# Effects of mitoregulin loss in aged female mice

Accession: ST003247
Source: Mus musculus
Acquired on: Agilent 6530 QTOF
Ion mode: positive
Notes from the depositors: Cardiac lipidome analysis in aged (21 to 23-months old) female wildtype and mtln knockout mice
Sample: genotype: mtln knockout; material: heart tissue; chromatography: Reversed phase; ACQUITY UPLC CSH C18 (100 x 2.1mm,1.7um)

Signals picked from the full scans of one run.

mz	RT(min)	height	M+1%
1528.104	8.27	2.3e3	102
707.493	8.28	6.7e3	-
1582.124	8.28	6.4e3	92
1460.988	8.28	5.8e3	95
1465.019	8.28	2.5e3	95
1600.157	8.28	1.9e3	-
783.577	8.29	8.2e3	-
1574.097	8.29	3.3e3	98
716.513	8.31	5.4e3	78
798.546	8.32	2.6e4	50
850.632	8.33	2.7e4	51
708.511	8.33	2.2e4	46
550.629	8.33	8.6e3	47
1062.793	8.33	5.7e3	67
723.526	8.33	4.8e3	-
1301.942	8.33	4.7e3	96
762.568	8.34	1.9e4	49
531.902	8.34	7.6e3	80
848.508	8.34	4.9e3	64
846.611	8.34	3.9e3	53
701.411	8.35	2.1e4	46
698.594	8.35	3.7e3	44
785.576	8.35	2.6e3	-
694.497	8.35	2.4e3	54
872.608	8.35	2.0e3	57
390.312	8.37	2.8e3	-
639.496	8.37	2.3e3	-
999.636	8.38	4.2e3	62
828.559	8.39	4.4e3	-
676.529	8.40	2.9e3	-
1572.133	8.40	2.0e3	-
832.587	8.41	7.5e3	-
756.565	8.41	1.9e3	-
816.554	8.43	2.3e4	48
856.585	8.43	9.0e3	52
844.620	8.43	3.6e3	44
432.245	8.43	2.4e3	34
829.560	8.43	2.4e3	-
895.688	8.43	1.9e3	62
742.597	8.43	1.8e3	-
679.471	8.44	9.1e3	-
830.655	8.44	3.8e3	53
1588.132	8.44	3.5e3	93
732.581	8.44	3.0e3	-
881.674	8.44	2.2e3	63
502.319	8.44	2.0e3	38
1610.124	8.44	1.9e3	-
804.608	8.45	4.7e3	-
846.639	8.45	2.6e3	-
876.594	8.45	2.3e3	-
831.576	8.45	2.2e3	-
860.615	8.46	2.0e4	52
884.615	8.46	1.6e4	53
724.526	8.46	3.2e3	51
900.586	8.46	1.8e3	67
702.544	8.47	2.8e4	44
888.647	8.47	1.3e4	55
1546.126	8.47	2.7e3	-
689.512	8.48	4.1e3	53
738.567	8.48	2.0e3	-
1591.190	8.48	1.9e3	78
775.566	8.50	7.1e3	-
684.556	8.51	2.2e4	51
1007.639	8.51	5.7e3	71
1504.112	8.51	2.4e3	91
1448.133	8.51	2.0e3	86
798.614	8.52	7.7e3	44
1511.180	8.52	5.9e3	87
1533.171	8.52	3.1e3	-
1530.137	8.52	3.0e3	92
732.574	8.52	2.8e3	-
1535.179	8.52	2.7e3	-
1536.162	8.52	2.6e3	-
1554.177	8.52	2.2e3	100
1598.227	8.52	2.0e3	-
1565.180	8.52	1.9e3	-
783.600	8.53	1.8e4	-
865.649	8.53	1.4e4	30
1518.260	8.53	6.4e3	91
1537.191	8.53	6.2e3	97
1514.158	8.53	3.6e3	91
704.558	8.53	3.5e3	-
1559.178	8.53	3.2e3	97
731.593	8.53	2.3e3	-
805.601	8.53	2.2e3	-
1521.230	8.54	9.2e3	85
746.452	8.54	9.1e3	69
1540.182	8.54	5.6e3	96
303.180	8.54	4.8e3	30
569.333	8.54	4.0e3	53
427.252	8.54	3.9e3	43
783.107	8.54	2.4e3	50
1524.200	8.56	5.8e3	86
1562.165	8.56	2.7e3	95
751.407	8.57	1.4e4	66
767.380	8.57	4.3e3	61
711.416	8.57	2.1e3	63
1566.184	8.58	3.6e3	85
723.179	8.58	1.9e3	150
1588.166	8.58	1.8e3	107
